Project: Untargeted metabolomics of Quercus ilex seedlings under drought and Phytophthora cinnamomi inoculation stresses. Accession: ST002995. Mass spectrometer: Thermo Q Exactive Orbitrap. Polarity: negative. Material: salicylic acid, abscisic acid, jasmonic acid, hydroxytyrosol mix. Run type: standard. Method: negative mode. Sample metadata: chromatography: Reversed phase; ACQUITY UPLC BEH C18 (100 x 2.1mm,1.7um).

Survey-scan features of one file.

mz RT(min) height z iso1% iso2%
291.867 1.59 7.8e4 - - -
110.025 1.59 7.6e4 - - -
75.009 1.61 6.9e5 - - -
113.554 1.62 4.7e5 - - -
142.946 1.62 1.3e5 - - -
113.984 1.62 9.0e4 - - -
112.422 1.63 2.6e5 - - -
196.950 1.63 2.2e5 - - -
208.931 1.63 9.0e4 - - -
173.082 1.63 7.8e4 - - -
113.555 1.65 7.1e5 - - -
123.008 1.65 3.6e5 - - -
215.868 1.65 8.9e4 - - -
318.853 1.65 8.5e4 - - -
349.824 1.65 7.9e4 - - -
98.974 1.66 6.7e5 - - -
232.902 1.66 1.5e5 - - -
194.905 1.66 1.1e5 - - -
96.966 1.67 4.6e5 - - -
127.015 1.69 1.7e5 - - -
256.873 1.70 2.6e5 - - -
160.912 1.70 9.4e4 - - -
110.985 1.70 8.2e4 - - -
156.895 1.71 1.7e5 - - -
214.892 1.73 8.9e4 - - -
200.940 1.73 8.7e4 - - -
354.850 1.74 1.3e5 - - -
112.999 1.75 1.6e5 - - -
190.888 1.75 1.3e5 - - -
112.946 1.77 2.4e5 - - -
112.959 1.77 1.3e5 - - -
242.859 1.77 9.0e4 - - -
151.896 1.78 1.4e5 - - -
379.822 1.78 1.2e5 - - -
112.418 1.79 4.6e5 - - -
188.907 1.81 2.4e5 - - -
153.868 1.81 2.1e5 - - -
199.805 1.81 1.8e5 - - -
199.899 1.81 1.5e5 - - -
112.423 1.81 1.1e5 - - -
208.931 1.81 1.0e5 - - -
132.946 1.82 8.9e5 - - -
114.951 1.82 1.5e5 - - -
128.035 1.82 8.0e4 - - -
112.420 1.83 7.9e5 - - -
113.555 1.83 7.7e5 - - -
97.422 1.83 1.8e5 - - -
93.008 1.83 1.2e5 - - -
403.793 1.83 1.1e5 - - -
254.884 1.83 9.2e4 - - -
187.889 1.83 9.0e4 - - -
231.863 1.85 5.3e5 - - -
284.868 1.85 2.1e5 - - -
98.974 1.86 6.6e5 - - -
213.897 1.86 4.4e5 - - -
231.884 1.86 2.6e5 - - -
441.822 1.86 2.0e5 - - -
381.811 1.86 1.8e5 - - -
242.900 1.87 3.8e5 - - -
199.940 1.87 1.4e5 - - -
214.934 1.87 8.4e4 - - -
154.946 1.89 1.7e5 - - -
414.830 1.89 8.5e4 - - -
112.421 1.90 3.3e5 - - -
443.811 1.90 2.3e5 - - -
209.935 1.90 1.2e5 - - -
102.933 1.90 1.1e5 - - -
168.946 1.90 1.1e5 - - -
205.936 1.93 3.8e5 - - -
96.520 1.93 1.8e5 - - -
113.011 1.93 1.2e5 - - -
466.801 1.93 7.8e4 - - -
439.833 1.93 7.8e4 - - -
113.555 1.94 7.9e5 - - -
112.420 1.94 7.9e5 - - -
229.874 1.94 1.6e5 - - -
112.970 1.94 1.4e5 - - -
102.933 1.95 1.4e5 - - -
136.894 1.95 9.8e4 - - -
113.554 1.97 6.2e5 - - -
198.940 1.97 3.6e5 - - -
291.882 1.97 1.6e5 - - -
161.894 1.97 1.0e5 - - -
96.977 1.97 8.4e4 - - -
194.067 1.97 8.0e4 - - -
98.974 1.98 6.2e5 - - -
197.940 1.98 4.5e5 - - -
102.957 1.98 4.4e5 - - -
97.422 1.98 1.7e5 - - -
112.427 1.98 7.8e4 - - -
117.936 1.99 9.4e4 - - -
89.024 2.00 1.0e6 - - -
188.887 2.00 8.9e4 - - -
257.913 2.02 1.7e5 - - -
248.865 2.02 1.2e5 - - -
116.924 2.02 7.6e4 - - -
112.420 2.04 6.2e5 - - -
343.845 2.04 2.0e5 - - -
112.997 2.04 1.5e5 - - -
91.461 2.04 8.7e4 - - -
97.422 2.06 1.4e5 - - -
250.866 2.06 7.7e4 - - -
242.893 2.07 1.3e5 - - -
88.988 2.07 9.9e4 - - -
206.899 2.08 1.6e5 - - -
295.811 2.08 7.8e4 - - -
113.011 2.10 1.4e5 - - -
112.418 2.12 3.7e5 - - -
532.840 2.12 8.2e4 - - -
113.556 2.14 4.0e5 - - -
113.025 2.14 3.0e5 - - -
300.890 2.14 1.6e5 - - -
243.896 2.15 1.3e5 - - -
224.861 2.15 8.1e4 - - -
200.940 2.15 8.0e4 - - -
393.787 2.15 7.7e4 - - -
342.824 2.15 7.7e4 - - -
261.851 2.16 2.4e5 - - -
112.998 2.16 1.5e5 - - -
208.931 2.16 9.5e4 - - -
98.974 2.18 6.4e5 - - -
197.902 2.18 5.8e5 - - -
113.554 2.20 6.0e5 - - -
112.421 2.20 5.8e5 - - -
102.933 2.22 1.2e5 - - -
311.851 2.22 8.7e4 - - -
314.897 2.24 2.9e5 - - -
241.882 2.24 2.8e5 - - -
291.867 2.24 2.2e5 - - -
309.871 2.24 2.1e5 - - -
97.423 2.24 1.5e5 - - -
198.941 2.24 1.2e5 - - -
113.984 2.24 1.2e5 - - -
294.863 2.24 1.1e5 - - -
315.836 2.24 9.0e4 - - -
412.870 2.24 8.7e4 - - -
336.877 2.24 8.5e4 - - -
345.825 2.24 7.7e4 - - -
242.895 2.25 8.1e4 - - -
75.009 2.27 5.8e5 - - -
341.858 2.27 8.4e4 - - -
89.024 2.28 9.7e5 - - -
176.907 2.28 9.7e4 - - -
161.925 2.28 9.7e4 - - -
113.554 2.29 3.4e5 - - -
157.050 2.29 7.9e4 - - -
194.937 2.33 2.1e5 - - -
305.816 2.33 1.0e5 - - -
112.968 2.34 1.4e5 - - -
111.009 2.36 9.7e4 - - -
296.819 2.37 1.1e5 - - -
183.886 2.37 9.0e4 - - -
113.554 2.38 5.9e5 - - -
91.460 2.38 1.1e5 - - -
89.024 2.40 1.1e6 - - -
98.974 2.40 6.8e5 - - -
112.971 2.42 2.0e5 - - -
112.947 2.42 1.9e5 - - -
87.009 2.44 7.3e5 - - -
207.898 2.44 8.2e4 - - -
242.894 2.47 9.0e4 - - -
283.913 2.47 8.5e4 - - -
194.873 2.48 1.2e5 - - -
98.974 2.49 6.7e5 - - -
75.009 2.49 6.5e5 - - -
112.946 2.49 2.4e5 - - -
72.993 2.49 9.4e4 - - -
177.040 2.49 8.4e4 - - -
208.935 2.51 2.0e5 - - -
277.876 2.51 7.9e4 - - -
113.553 2.52 3.5e5 - - -
112.974 2.52 2.5e5 - - -
113.024 2.53 3.8e5 - - -
75.009 2.54 6.4e5 - - -
145.923 2.54 8.8e4 - - -
113.554 2.60 7.1e5 - - -
119.035 2.62 1.2e5 - - -
96.521 2.62 1.2e5 - - -
112.422 2.63 3.3e5 - - -
356.831 2.63 1.0e5 - - -
311.833 2.63 7.8e4 - - -
352.853 2.65 3.5e5 - - -
102.933 2.65 1.4e5 - - -
181.014 2.66 2.7e5 - - -
87.009 2.67 6.8e5 - - -
96.966 2.67 5.0e5 - - -
147.030 2.67 1.6e5 - - -
97.422 2.67 1.6e5 - - -
96.520 2.67 1.5e5 - - -
111.009 2.67 1.0e5 - - -
113.984 2.67 9.2e4 - - -
205.839 2.67 9.1e4 - - -
75.009 2.69 6.8e5 - - -
80.975 2.69 1.6e5 - - -
113.014 2.69 1.4e5 - - -
96.975 2.70 1.5e5 - - -
105.019 2.70 7.7e4 - - -
113.555 2.71 9.2e5 - - -
112.420 2.71 9.0e5 - - -
112.994 2.71 3.6e5 - - -
